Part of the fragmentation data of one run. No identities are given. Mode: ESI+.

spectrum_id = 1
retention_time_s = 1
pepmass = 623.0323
540.007, 100.0;
623.033, 92.0;
477.988, 42.4;
558.018, 35.0;
475.993, 25.3;
393.969, 22.8;
455.987, 19.0;
413.975, 15.1;
415.973, 13.7;
331.953, 12.2;
541.011, 11.1;
351.959, 8.3;
289.944, 7.6;
353.954, 7.4;
457.983, 6.8;
287.944, 5.5;
333.949, 5.0;
559.019, 4.9

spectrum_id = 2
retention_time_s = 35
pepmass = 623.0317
540.004, 100.0;
623.034, 89.1;
477.988, 38.6;
558.019, 28.1;
393.967, 26.7;
475.997, 23.0;
455.986, 17.5;
413.975, 16.9;
415.971, 16.2;
331.952, 13.5;
541.008, 11.5;
351.960, 11.0;
478.981, 7.1;
289.944, 6.4;
457.978, 6.2;
395.965, 5.3;
291.937, 5.3;
329.956, 4.7

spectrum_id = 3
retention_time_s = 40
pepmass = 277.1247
261.096, 100.0;
277.128, 41.4;
262.107, 40.5;
275.108, 34.4;
247.081, 25.6;
233.105, 20.0;
216.091, 15.3;
216.121, 14.5;
123.069, 9.9;
219.086, 9.5;
244.091, 9.4;
188.102, 8.5;
275.074, 7.9;
114.063, 7.9;
187.080, 7.9;
232.124, 7.0;
142.087, 6.6;
185.112, 6.6

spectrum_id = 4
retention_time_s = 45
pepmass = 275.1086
261.095, 100.0;
275.111, 49.8;
262.103, 28.8;
217.105, 21.7;
247.081, 12.6;
192.066, 11.5;
175.120, 10.9;
233.104, 10.3;
244.079, 8.3;
116.068, 8.0;
216.092, 7.4;
230.141, 6.5;
114.058, 6.2;
219.088, 5.9;
150.051, 5.8;
243.086, 5.8;
167.064, 5.5;
231.139, 5.5

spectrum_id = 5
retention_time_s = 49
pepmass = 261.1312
261.128, 100.0;
232.109, 32.1;
228.134, 22.6;
132.082, 19.4;
157.072, 18.4;
159.085, 17.4;
204.090, 16.8;
188.120, 15.7;
186.101, 11.9;
259.098, 11.5;
192.114, 11.0;
130.056, 10.9;
143.117, 10.1;
247.083, 9.9;
189.091, 9.6;
137.112, 9.4;
166.074, 9.0;
200.115, 8.9

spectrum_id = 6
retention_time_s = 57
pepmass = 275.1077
261.098, 100.0;
275.108, 43.2;
262.104, 38.4;
233.102, 15.1;
247.079, 15.0;
187.095, 14.1;
123.066, 12.0;
217.104, 10.7;
219.085, 8.8;
231.089, 8.5;
262.061, 8.0;
137.047, 7.7;
216.106, 7.3;
244.103, 5.9;
245.099, 5.5;
203.060, 5.2;
233.062, 4.9;
170.085, 4.5

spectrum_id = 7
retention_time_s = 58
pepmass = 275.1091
261.098, 100.0;
262.104, 38.9;
275.110, 37.7;
233.106, 15.6;
247.077, 15.1;
261.053, 14.1;
216.101, 13.4;
219.089, 13.3;
187.093, 9.7;
217.104, 9.5;
123.068, 7.5;
137.046, 7.2;
244.093, 7.0;
243.085, 6.8;
231.088, 5.7;
234.100, 5.3;
188.107, 4.6;
229.106, 4.5

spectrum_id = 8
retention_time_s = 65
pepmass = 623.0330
540.006, 100.0;
623.030, 88.2;
477.990, 43.1;
558.016, 35.6;
393.969, 24.8;
455.986, 21.6;
475.992, 20.5;
413.974, 16.3;
415.970, 14.9;
331.953, 13.6;
541.009, 12.7;
351.960, 10.8;
289.946, 8.4;
457.982, 7.2;
478.988, 5.9;
333.945, 5.6;
352.944, 5.5;
291.939, 5.5

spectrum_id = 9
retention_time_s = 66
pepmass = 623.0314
540.005, 100.0;
623.029, 87.3;
477.988, 40.2;
558.016, 32.8;
475.993, 24.3;
393.970, 22.2;
455.989, 21.0;
415.972, 17.6;
413.977, 16.2;
331.954, 12.6;
541.008, 12.6;
351.960, 9.6;
289.942, 9.1;
457.975, 6.7;
478.990, 6.2;
269.937, 6.0;
353.958, 5.6;
373.961, 5.0

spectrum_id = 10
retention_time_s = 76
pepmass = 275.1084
261.099, 100.0;
275.109, 68.2;
262.103, 30.5;
217.104, 21.4;
233.102, 14.5;
123.067, 11.6;
247.081, 10.9;
216.104, 9.1;
219.087, 7.0;
244.091, 4.5;
187.098, 3.4;
243.086, 3.2;
245.089, 2.8;
215.093, 2.6;
244.061, 2.6;
161.087, 2.5;
232.093, 2.4;
173.062, 2.2

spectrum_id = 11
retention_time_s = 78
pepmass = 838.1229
622.027, 100.0;
217.097, 40.9;
144.080, 25.0;
623.027, 17.9;
218.100, 9.6;
145.081, 4.9;
218.078, 4.2;
622.944, 3.3;
540.011, 2.7;
188.064, 2.5;
300.068, 2.1;
217.045, 2.1

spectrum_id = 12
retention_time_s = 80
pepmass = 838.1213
622.033, 100.0;
144.081, 40.2;
217.095, 34.7;
623.032, 22.4;
621.913, 9.4;
218.090, 8.2;
145.087, 5.0;
144.057, 3.8;
277.127, 3.6;
171.089, 3.4;
540.005, 3.0;
621.806, 2.3

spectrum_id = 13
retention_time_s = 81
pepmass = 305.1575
305.158, 100.0;
243.083, 42.1;
260.089, 38.7;
229.072, 26.1;
259.088, 25.7;
275.097, 18.7;
244.089, 14.2;
289.135, 13.6;
289.117, 13.0;
245.075, 12.6;
212.130, 11.0;
213.073, 10.1;
261.131, 9.8;
161.061, 8.2;
245.126, 7.7;
229.044, 7.7;
158.097, 7.4;
303.111, 7.3

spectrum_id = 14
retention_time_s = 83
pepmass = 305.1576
305.160, 100.0;
243.087, 47.4;
275.112, 31.6;
229.075, 31.6;
260.093, 26.0;
289.128, 23.7;
245.062, 22.0;
276.120, 18.6;
259.106, 16.8;
271.116, 13.3;
244.133, 13.0;
259.080, 12.4;
247.121, 11.2;
274.104, 9.6;
168.107, 9.2;
200.999, 7.9;
145.100, 7.5;
230.082, 7.1

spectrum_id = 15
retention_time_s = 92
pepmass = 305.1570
305.156, 100.0;
275.114, 23.5;
229.071, 23.1;
243.082, 20.1;
260.091, 13.8;
245.070, 10.1;
289.136, 8.7;
259.118, 8.0;
244.095, 5.9;
231.087, 5.5;
290.138, 5.1;
259.098, 4.8;
244.138, 4.5;
247.114, 4.1;
130.068, 3.8;
271.115, 3.8;
274.094, 3.8;
276.107, 3.3

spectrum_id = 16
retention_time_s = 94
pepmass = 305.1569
305.156, 100.0;
243.088, 22.6;
275.112, 17.2;
260.093, 13.7;
259.120, 11.9;
229.073, 11.8;
245.065, 10.5;
259.086, 7.5;
260.051, 6.3;
215.124, 6.0;
244.111, 5.9;
289.128, 5.5;
289.103, 5.1;
247.114, 3.8;
176.108, 3.6;
213.073, 3.5;
259.050, 3.4;
272.128, 3.3

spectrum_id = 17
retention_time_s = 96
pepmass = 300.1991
134.060, 100.0;
198.022, 81.2;
133.084, 12.9;
108.043, 12.7;
199.027, 10.6;
150.053, 10.4;
156.007, 10.1;
135.065, 9.2;
200.014, 6.4;
166.048, 5.8;
144.089, 5.3;
283.166, 5.2;
197.132, 4.9;
185.066, 4.8;
162.064, 4.3;
163.065, 4.0;
215.045, 3.9;
194.004, 3.8

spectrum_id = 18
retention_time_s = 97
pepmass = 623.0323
540.006, 100.0;
623.030, 83.9;
477.987, 40.1;
558.017, 34.3;
393.971, 26.0;
475.992, 23.2;
455.985, 19.7;
413.978, 15.8;
415.973, 13.7;
331.953, 12.3;
541.006, 12.1;
351.962, 9.4;
289.940, 8.4;
478.993, 6.9;
457.982, 6.2;
287.949, 5.4;
559.022, 5.0;
329.957, 4.8

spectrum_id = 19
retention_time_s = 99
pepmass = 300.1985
134.059, 100.0;
198.023, 82.8;
108.043, 27.3;
156.013, 12.6;
199.025, 10.7;
133.088, 8.6;
150.057, 8.3;
256.082, 7.7;
283.186, 7.3;
135.059, 6.8;
162.064, 6.3;
116.068, 6.1;
195.123, 5.6;
124.041, 5.6;
152.069, 5.3;
171.077, 5.3;
183.136, 5.1;
103.084, 5.1

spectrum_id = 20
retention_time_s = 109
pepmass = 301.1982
134.060, 100.0;
198.022, 85.0;
108.045, 37.0;
156.010, 15.9;
150.056, 13.8;
199.027, 12.5;
162.066, 8.4;
197.124, 6.2;
200.014, 6.0;
134.025, 4.8;
135.062, 4.3;
256.074, 4.1;
136.065, 4.0;
283.161, 3.9;
116.069, 3.8;
133.082, 3.6;
126.057, 3.6;
158.117, 3.3

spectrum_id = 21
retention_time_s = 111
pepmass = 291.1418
275.117, 100.0;
261.098, 95.7;
245.105, 90.5;
291.145, 78.7;
276.125, 63.5;
275.081, 54.8;
230.114, 31.2;
262.099, 29.8;
137.046, 29.4;
247.119, 22.5;
233.099, 21.8;
123.067, 18.1;
257.095, 17.8;
276.087, 16.7;
144.083, 15.0;
130.083, 14.3;
258.100, 14.3;
246.106, 13.9

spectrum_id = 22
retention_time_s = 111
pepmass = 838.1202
622.033, 100.0;
217.096, 30.5;
144.080, 27.0;
623.037, 12.7;
218.094, 12.2;
624.042, 5.7;
217.063, 5.4;
621.861, 3.9;
145.086, 2.9;
539.998, 2.7;
219.096, 2.4;
621.728, 2.1

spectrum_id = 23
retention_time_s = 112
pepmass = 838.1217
622.031, 100.0;
217.099, 34.5;
144.081, 28.3;
623.034, 17.6;
218.100, 13.6;
145.084, 4.1;
624.008, 2.1

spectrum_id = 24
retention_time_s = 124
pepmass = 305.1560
305.155, 100.0;
243.085, 22.3;
260.090, 20.5;
275.110, 18.4;
229.073, 13.5;
259.116, 9.3;
245.066, 9.0;
289.126, 8.2;
271.119, 5.5;
213.076, 5.3;
244.135, 4.7;
261.097, 4.3;
276.117, 4.3;
290.125, 4.2;
259.088, 3.6;
244.090, 3.3;
274.104, 2.8;
228.068, 2.7

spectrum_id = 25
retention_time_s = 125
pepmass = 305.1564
305.156, 100.0;
243.087, 30.0;
275.113, 18.9;
245.065, 16.5;
229.072, 16.0;
260.091, 15.6;
289.131, 10.3;
259.120, 8.8;
244.132, 7.4;
259.083, 5.5;
244.096, 4.8;
242.070, 4.4;
276.122, 4.2;
271.117, 3.6;
213.072, 3.3;
274.104, 2.9;
290.134, 2.9;
230.074, 2.4

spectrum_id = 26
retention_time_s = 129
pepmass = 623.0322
540.006, 100.0;
623.033, 82.2;
477.990, 41.1;
558.017, 30.9;
475.994, 23.4;
393.968, 23.3;
455.988, 21.0;
413.976, 16.6;
415.970, 15.0;
331.954, 11.4;
541.007, 9.8;
351.960, 8.6;
289.943, 7.4;
291.940, 5.9;
457.985, 5.8;
333.947, 5.7;
290.930, 5.2;
125.992, 5.1

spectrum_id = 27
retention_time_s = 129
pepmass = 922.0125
922.013, 100.0;
790.009, 2.9;
677.936, 1.6;
135.006, 1.4;
301.352, 1.2;
332.959, 1.0;
345.198, 0.9;
225.119, 0.9;
633.832, 0.9;
422.211, 0.9;
217.195, 0.9;
469.668, 0.9

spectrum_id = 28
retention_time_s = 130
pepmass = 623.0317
540.006, 100.0;
623.032, 99.3;
477.988, 37.5;
558.017, 31.8;
475.995, 26.0;
393.967, 20.7;
455.986, 20.0;
413.976, 16.1;
415.971, 12.3;
331.951, 11.9;
351.958, 8.8;
541.011, 8.8;
289.941, 6.9;
457.979, 6.6;
269.936, 5.8;
353.956, 5.6;
395.964, 5.6;
559.018, 5.4

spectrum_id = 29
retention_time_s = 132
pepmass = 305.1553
305.156, 100.0;
243.088, 17.1;
275.113, 14.3;
260.091, 14.1;
229.073, 10.7;
289.129, 7.6;
245.066, 7.4;
259.118, 6.9;
271.116, 3.7;
276.122, 2.8;
261.132, 2.4;
259.087, 2.4;
244.099, 2.2;
217.068, 1.7;
244.129, 1.6;
213.077, 1.6;
274.109, 1.4;
215.097, 1.4

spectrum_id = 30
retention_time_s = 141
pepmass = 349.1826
349.182, 100.0;
315.146, 15.3;
347.171, 13.1;
332.148, 12.9;
303.144, 8.5;
347.128, 7.5;
141.097, 7.2;
201.070, 6.6;
304.108, 6.6;
273.121, 6.4;
273.079, 6.1;
288.134, 6.0;
259.054, 5.7;
306.129, 5.4;
171.077, 5.2;
299.107, 5.2;
331.142, 5.2;
216.992, 5.0

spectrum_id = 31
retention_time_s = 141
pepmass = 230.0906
130.063, 100.0;
157.078, 60.2;
184.091, 57.5;
185.086, 16.6;
143.051, 13.0;
142.051, 11.5;
159.094, 11.2;
131.071, 10.8;
169.063, 9.5;
169.089, 8.9;
158.081, 8.4;
98.099, 8.3;
181.088, 8.2;
116.053, 7.6;
128.041, 7.1;
183.082, 6.9;
116.019, 6.8;
131.050, 6.8

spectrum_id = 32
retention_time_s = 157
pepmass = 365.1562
363.160, 100.0;
305.155, 40.4;
365.161, 5.0;
306.158, 4.9

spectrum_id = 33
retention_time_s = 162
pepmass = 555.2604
555.263, 100.0;
393.209, 30.7;
394.211, 5.3;
473.196, 4.6;
210.038, 3.0;
291.142, 1.9;
474.209, 1.7;
395.218, 1.3;
394.148, 1.1;
250.106, 1.1;
225.047, 1.0;
475.207, 1.0;
213.055, 0.9;
536.219, 0.8;
152.042, 0.8;
164.081, 0.8;
213.126, 0.8;
540.255, 0.8

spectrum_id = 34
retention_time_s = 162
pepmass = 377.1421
377.140, 100.0;
319.135, 77.6;
243.078, 33.2;
159.096, 14.7;
320.127, 14.5;
245.098, 12.6;
155.084, 11.8;
120.079, 11.0;
313.130, 9.7;
359.163, 9.5;
196.075, 9.1;
315.094, 8.2;
331.126, 8.1;
360.114, 8.1;
213.081, 7.9;
286.077, 7.8;
261.140, 7.4;
129.061, 7.1

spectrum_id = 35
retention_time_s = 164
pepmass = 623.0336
540.005, 100.0;
623.033, 93.0;
477.989, 40.2;
558.018, 35.0;
475.995, 23.3;
393.967, 21.1;
455.986, 20.9;
413.975, 14.7;
415.970, 14.0;
541.009, 11.7;
331.953, 10.8;
351.958, 8.1;
289.941, 7.1;
457.980, 7.0;
269.936, 4.7;
373.968, 4.6;
329.951, 4.4;
411.978, 4.3

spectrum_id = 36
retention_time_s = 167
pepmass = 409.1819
407.186, 100.0;
349.182, 38.7;
409.184, 15.9;
350.184, 8.9

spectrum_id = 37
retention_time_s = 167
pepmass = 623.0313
540.005, 100.0;
623.032, 88.4;
477.990, 41.5;
558.018, 31.5;
475.994, 23.0;
393.969, 22.3;
455.989, 21.4;
415.972, 17.5;
331.954, 12.7;
413.975, 11.4;
351.960, 10.1;
541.010, 9.8;
457.986, 7.4;
289.939, 7.0;
287.944, 6.5;
353.955, 6.0;
290.926, 5.5;
478.989, 5.4

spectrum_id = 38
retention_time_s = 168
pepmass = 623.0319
623.033, 100.0;
540.008, 91.3;
477.988, 33.1;
558.016, 29.0;
393.970, 21.4;
475.994, 20.9;
455.988, 18.2;
415.973, 14.8;
413.979, 13.6;
331.955, 13.3;
541.006, 12.4;
351.959, 10.9;
457.981, 6.3;
289.944, 6.2;
478.980, 4.9;
269.935, 4.5;
333.947, 4.5;
125.993, 4.2

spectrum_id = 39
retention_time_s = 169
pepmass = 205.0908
161.065, 100.0;
163.027, 89.2;
181.037, 66.6;
183.080, 57.3;
189.041, 42.8;
139.053, 42.1;
145.018, 32.6;
119.003, 29.4;
205.090, 29.1;
137.014, 28.0;
179.020, 15.6;
100.991, 15.3;
132.105, 13.1;
155.032, 11.4;
158.112, 9.4;
95.025, 7.9;
162.073, 7.9;
189.011, 7.8

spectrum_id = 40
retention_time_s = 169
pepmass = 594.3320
133.087, 100.0;
177.111, 31.9;
415.250, 26.4;
495.240, 10.3;
207.114, 10.1;
416.260, 7.7;
221.116, 6.7;
371.213, 6.4;
513.198, 5.4;
591.221, 5.1;
327.203, 4.8;
221.147, 4.7;
210.044, 4.4;
511.226, 4.4;
199.117, 4.1;
241.145, 4.0;
172.117, 3.9;
235.100, 3.6

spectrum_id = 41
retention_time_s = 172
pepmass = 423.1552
421.167, 100.0;
363.161, 73.4;
305.154, 13.2;
364.165, 12.7;
423.157, 10.5;
181.099, 4.5;
365.159, 3.5;
251.091, 2.8;
306.155, 2.6;
261.106, 2.6;
207.049, 2.4;
283.106, 2.4;
321.121, 2.3;
221.064, 2.2;
110.074, 2.2;
277.099, 2.1;
233.072, 2.1;
248.181, 2.1

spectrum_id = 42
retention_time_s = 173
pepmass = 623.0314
540.006, 100.0;
623.034, 83.4;
477.988, 38.3;
558.021, 31.0;
475.994, 28.3;
393.970, 22.0;
455.987, 21.6;
413.976, 13.7;
415.972, 12.9;
331.953, 11.6;
541.004, 8.9;
351.960, 8.8;
133.085, 7.8;
289.943, 7.7;
457.986, 6.7;
621.220, 6.2;
539.907, 5.6;
349.963, 5.6

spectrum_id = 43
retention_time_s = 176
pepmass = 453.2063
451.214, 100.0;
453.209, 36.7;
393.208, 34.7;
394.208, 6.5;
251.081, 4.4

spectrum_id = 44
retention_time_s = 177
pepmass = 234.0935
161.065, 100.0;
183.077, 91.7;
207.054, 74.2;
205.090, 66.9;
181.038, 58.5;
139.052, 58.3;
163.028, 38.0;
146.041, 25.3;
174.076, 25.2;
189.043, 24.3;
225.064, 22.8;
151.027, 22.1;
152.059, 21.7;
221.073, 20.7;
137.013, 18.1;
195.054, 17.2;
126.045, 16.4;
177.047, 15.2

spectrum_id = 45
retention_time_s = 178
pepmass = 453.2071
451.213, 100.0;
393.208, 33.3;
394.211, 7.0

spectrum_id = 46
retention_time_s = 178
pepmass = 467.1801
467.180, 100.0;
465.194, 36.3;
251.079, 22.5;
407.185, 21.3;
207.053, 17.4;
277.095, 10.4;
365.148, 9.1;
233.071, 8.9;
409.180, 7.8;
321.123, 6.4;
379.163, 4.8;
221.073, 4.5;
291.106, 4.3;
349.183, 3.7;
181.039, 3.6;
408.189, 3.6;
265.093, 3.6;
423.190, 3.5

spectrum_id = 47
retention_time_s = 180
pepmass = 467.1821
465.191, 100.0;
407.188, 69.5;
467.187, 20.2;
408.193, 15.5;
349.185, 13.0;
251.076, 8.5;
277.098, 8.4;
409.174, 5.9;
321.117, 4.5;
207.053, 4.2;
233.074, 4.1;
365.141, 3.6;
110.070, 3.5;
189.046, 3.2;
187.104, 2.7;
280.115, 2.6;
441.141, 2.6;
249.118, 2.4

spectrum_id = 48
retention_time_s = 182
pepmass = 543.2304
497.224, 100.0;
277.095, 33.3;
251.079, 28.3;
498.230, 23.0;
453.200, 21.0;
303.111, 12.8;
321.121, 10.9;
207.053, 10.0;
233.069, 9.5;
409.171, 6.8;
365.144, 5.3;
454.204, 5.2;
347.135, 4.8;
499.231, 4.7;
278.100, 4.0;
295.106, 2.7;
181.039, 2.7;
189.042, 2.6

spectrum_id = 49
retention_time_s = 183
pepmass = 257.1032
205.091, 100.0;
183.078, 87.9;
161.063, 69.1;
207.053, 60.6;
251.079, 59.9;
144.101, 53.9;
205.016, 52.3;
227.103, 46.8;
147.037, 37.6;
249.044, 37.3;
146.040, 36.0;
174.070, 33.6;
195.055, 32.1;
159.049, 31.4;
178.999, 31.2;
138.033, 30.8;
233.068, 30.2;
181.038, 30.1

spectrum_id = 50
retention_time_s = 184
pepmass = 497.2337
495.239, 100.0;
437.234, 27.5;
497.239, 11.5;
438.238, 6.3

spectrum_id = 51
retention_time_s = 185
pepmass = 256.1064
156.011, 100.0;
108.045, 80.9;
160.088, 20.0;
207.054, 19.8;
251.079, 19.4;
183.076, 18.5;
205.090, 16.6;
161.068, 16.6;
254.058, 13.9;
147.077, 12.5;
174.073, 12.2;
157.014, 11.9;
109.049, 11.1;
233.068, 10.6;
158.010, 10.2;
181.038, 9.0;
188.082, 8.8;
139.051, 8.3

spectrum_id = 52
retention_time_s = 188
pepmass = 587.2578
541.252, 100.0;
277.094, 31.0;
542.255, 25.4;
251.079, 24.3;
497.223, 18.4;
321.120, 14.5;
233.069, 8.1;
347.135, 7.9;
207.054, 7.7;
303.111, 7.4;
453.199, 6.7;
365.148, 6.2;
543.259, 5.3;
409.174, 4.6;
498.229, 4.3;
391.161, 4.0;
278.099, 2.9;
295.103, 2.6

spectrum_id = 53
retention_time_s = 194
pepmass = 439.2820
437.234, 100.0;
213.125, 11.8;
283.109, 8.6;
331.233, 6.8;
129.103, 6.6;
255.110, 6.5;
254.119, 5.1;
328.146, 3.7;
184.071, 3.5;
378.155, 3.2;
166.052, 3.1;
242.184, 3.1;
284.106, 3.1;
110.076, 3.0;
209.080, 2.7;
311.101, 2.6;
204.140, 2.5;
269.093, 2.5

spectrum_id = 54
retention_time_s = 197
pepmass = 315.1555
315.155, 100.0;
293.143, 27.2;
251.080, 18.3;
277.096, 16.5;
207.055, 9.8;
271.130, 8.9;
218.099, 8.2;
196.086, 8.1;
233.069, 7.7;
183.078, 6.2;
174.073, 5.9;
240.112, 5.7;
161.064, 4.5;
205.091, 4.4;
249.115, 4.2;
262.126, 3.4;
227.106, 3.3;
303.111, 2.9

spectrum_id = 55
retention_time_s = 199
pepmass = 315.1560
315.157, 100.0;
251.079, 55.8;
277.095, 46.2;
293.141, 38.9;
207.054, 20.8;
233.070, 17.4;
133.087, 15.1;
218.098, 13.5;
240.114, 12.1;
174.070, 12.0;
183.080, 11.9;
177.109, 10.8;
271.131, 10.0;
196.087, 9.9;
227.107, 8.3;
181.038, 7.7;
182.066, 7.0;
205.093, 6.2

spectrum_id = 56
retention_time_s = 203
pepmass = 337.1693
133.086, 100.0;
277.096, 71.3;
321.125, 70.4;
251.082, 64.7;
164.076, 63.8;
193.058, 60.3;
315.157, 52.3;
129.105, 49.0;
156.077, 48.2;
177.113, 48.1;
207.055, 45.7;
227.111, 44.0;
134.088, 43.6;
196.084, 39.7;
110.072, 39.4;
111.076, 34.7;
259.083, 34.6;
175.110, 34.0

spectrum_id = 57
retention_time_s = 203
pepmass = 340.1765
236.236, 100.0;
281.295, 19.9;
133.083, 12.3;
110.071, 11.9;
237.243, 11.2;
177.110, 9.9;
282.240, 6.5;
282.291, 5.2;
193.063, 5.2;
166.062, 4.8;
170.045, 4.7;
277.092, 4.5;
213.066, 3.9;
277.142, 3.8;
337.664, 3.8;
132.083, 3.6;
195.086, 3.5;
338.180, 3.4

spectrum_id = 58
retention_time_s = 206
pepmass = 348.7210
133.084, 100.0;
177.111, 67.4;
110.072, 23.7;
193.067, 23.4;
347.169, 18.1;
263.107, 13.4;
129.105, 13.1;
221.140, 12.4;
331.168, 12.1;
114.061, 11.1;
317.129, 10.6;
209.095, 9.1;
283.171, 9.0;
116.068, 8.8;
243.107, 8.0;
156.077, 7.9;
219.085, 7.7;
195.121, 7.4

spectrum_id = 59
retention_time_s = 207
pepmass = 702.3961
702.398, 100.0;
184.072, 2.3;
243.125, 1.6;
296.065, 1.6

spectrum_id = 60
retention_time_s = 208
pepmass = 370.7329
133.086, 100.0;
177.112, 51.1;
221.139, 11.2;
283.176, 8.2;
178.118, 7.3;
110.071, 7.3;
134.088, 6.2;
102.066, 5.6;
129.105, 5.4;
195.120, 4.4;
239.153, 4.1;
131.069, 4.0;
156.081, 3.9;
239.131, 3.9;
193.069, 3.6;
269.158, 3.3;
347.175, 3.2;
251.087, 3.0

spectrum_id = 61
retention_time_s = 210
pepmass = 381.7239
133.086, 100.0;
177.110, 77.4;
221.139, 47.5;
110.071, 38.9;
187.145, 36.5;
251.078, 33.1;
277.098, 27.1;
359.187, 23.3;
321.121, 17.5;
218.090, 17.1;
240.119, 15.4;
175.094, 15.2;
296.067, 14.6;
120.082, 13.2;
166.086, 13.0;
161.067, 12.6;
304.125, 12.5;
249.131, 12.4

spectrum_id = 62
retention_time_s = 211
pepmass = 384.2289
133.085, 100.0;
177.112, 37.4;
239.144, 21.2;
110.071, 16.7;
221.142, 13.9;
102.070, 13.3;
133.056, 10.1;
175.096, 9.7;
219.080, 9.4;
124.080, 9.0;
156.077, 8.9;
213.123, 8.7;
202.095, 8.4;
129.101, 8.1;
203.119, 8.0;
241.125, 8.0;
209.090, 7.7;
114.063, 7.6

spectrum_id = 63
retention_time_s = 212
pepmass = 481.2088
405.190, 100.0;
406.191, 37.2;
375.148, 28.3;
389.160, 17.4;
110.072, 12.2;
359.136, 12.2;
344.164, 11.2;
129.105, 11.0;
376.147, 10.1;
437.222, 8.0;
479.286, 7.0;
371.148, 6.5;
421.189, 6.4;
299.117, 6.0;
390.159, 5.5;
296.077, 5.4;
361.159, 5.3;
197.130, 5.2

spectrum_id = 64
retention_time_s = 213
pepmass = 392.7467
133.084, 100.0;
177.111, 87.1;
129.101, 24.6;
221.140, 23.9;
102.067, 22.0;
110.073, 16.5;
391.197, 16.4;
239.152, 16.0;
283.172, 14.8;
227.100, 13.9;
251.075, 11.6;
192.114, 11.5;
178.118, 11.4;
120.083, 11.3;
131.071, 11.0;
193.067, 10.7;
155.087, 10.6;
213.126, 10.6

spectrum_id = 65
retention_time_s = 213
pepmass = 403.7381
133.086, 100.0;
177.113, 86.1;
110.071, 33.0;
116.072, 28.9;
201.121, 24.3;
283.180, 24.2;
251.086, 24.1;
288.199, 24.1;
221.140, 20.9;
129.104, 20.6;
175.096, 19.9;
401.187, 19.9;
185.075, 19.6;
120.082, 19.2;
277.091, 18.7;
215.140, 18.1;
319.121, 17.8;
402.215, 17.5

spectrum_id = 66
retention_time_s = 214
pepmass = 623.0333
540.006, 100.0;
623.033, 90.8;
477.990, 37.1;
558.017, 30.6;
393.970, 23.5;
475.992, 20.5;
455.986, 19.1;
413.979, 15.9;
415.969, 14.0;
331.953, 12.0;
541.006, 11.4;
351.958, 8.4;
457.981, 5.8;
289.945, 5.6;
353.957, 5.3;
478.986, 5.3;
333.949, 4.8;
269.931, 4.7

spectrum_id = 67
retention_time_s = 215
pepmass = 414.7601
133.085, 100.0;
177.113, 53.2;
221.136, 16.0;
239.151, 10.3;
102.071, 8.5;
283.178, 8.4;
158.117, 7.8;
134.088, 7.5;
129.101, 7.3;
131.069, 6.8;
175.096, 6.3;
179.127, 6.1;
195.123, 6.1;
185.090, 6.1;
116.071, 5.3;
265.166, 5.0;
110.069, 5.0;
413.224, 4.9

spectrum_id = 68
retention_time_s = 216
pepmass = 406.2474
133.087, 100.0;
110.072, 25.5;
155.075, 21.3;
156.075, 19.1;
167.097, 17.5;
133.052, 16.1;
116.072, 16.1;
259.078, 14.6;
239.141, 14.6;
102.064, 14.5;
177.114, 14.5;
204.079, 14.3;
114.069, 14.2;
130.091, 14.0;
120.083, 13.9;
406.249, 13.9;
215.136, 13.7;
252.118, 13.0

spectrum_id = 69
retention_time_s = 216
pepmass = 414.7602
133.087, 100.0;
177.114, 58.4;
156.079, 26.5;
235.108, 26.2;
384.135, 25.1;
129.105, 22.2;
110.070, 21.8;
185.129, 19.2;
219.122, 18.5;
369.093, 17.6;
209.107, 17.5;
130.082, 16.6;
175.119, 16.5;
144.077, 16.2;
241.119, 15.3;
213.120, 15.2;
187.102, 15.1;
102.068, 13.4

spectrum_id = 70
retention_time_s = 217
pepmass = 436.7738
133.085, 100.0;
177.112, 41.4;
221.140, 10.9;
156.077, 9.6;
116.070, 8.6;
175.100, 8.4;
199.102, 7.7;
134.090, 7.0;
110.069, 7.0;
102.070, 6.8;
283.178, 6.8;
265.162, 6.4;
133.055, 6.0;
114.060, 5.3;
283.154, 5.0;
185.100, 4.8;
310.141, 4.8;
223.152, 4.7

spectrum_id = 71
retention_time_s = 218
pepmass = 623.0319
540.005, 100.0;
623.032, 98.9;
477.990, 43.2;
558.017, 33.6;
393.970, 24.5;
475.992, 21.2;
455.989, 18.8;
541.009, 12.5;
415.971, 12.2;
413.977, 11.6;
331.953, 11.5;
351.959, 11.5;
457.978, 8.8;
289.942, 8.0;
478.992, 5.2;
395.961, 4.6;
559.016, 4.3;
291.936, 4.2

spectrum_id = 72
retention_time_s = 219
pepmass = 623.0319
540.006, 100.0;
623.033, 91.4;
477.988, 38.7;
558.017, 37.0;
455.988, 23.8;
475.994, 23.4;
393.971, 18.2;
415.973, 15.2;
413.975, 13.8;
541.009, 13.2;
331.955, 11.2;
351.956, 7.7;
457.980, 7.0;
269.935, 6.8;
290.925, 6.0;
329.958, 6.0;
289.945, 5.9;
478.986, 5.5

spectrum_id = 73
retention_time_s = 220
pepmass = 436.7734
129.104, 100.0;
110.070, 68.3;
116.072, 66.7;
183.082, 46.1;
435.176, 45.2;
120.079, 45.0;
148.077, 43.4;
299.109, 39.8;
187.109, 36.5;
195.088, 36.5;
175.085, 35.4;
255.144, 35.1;
374.138, 35.1;
293.124, 33.8;
173.091, 33.1;
175.116, 32.4;
184.073, 32.2;
303.146, 32.0

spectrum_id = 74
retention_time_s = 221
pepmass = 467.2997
405.189, 100.0;
421.181, 34.8;
406.194, 20.8;
133.084, 20.2;
184.071, 15.6;
422.186, 13.1;
375.145, 12.7;
201.130, 12.4;
405.120, 10.6;
177.113, 9.2;
465.188, 9.1;
224.104, 8.6;
389.157, 8.0;
375.114, 7.4;
359.140, 7.3;
465.273, 7.2;
303.139, 7.2;
170.058, 6.8

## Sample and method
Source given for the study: animalia
Instrument: maXis
Preparation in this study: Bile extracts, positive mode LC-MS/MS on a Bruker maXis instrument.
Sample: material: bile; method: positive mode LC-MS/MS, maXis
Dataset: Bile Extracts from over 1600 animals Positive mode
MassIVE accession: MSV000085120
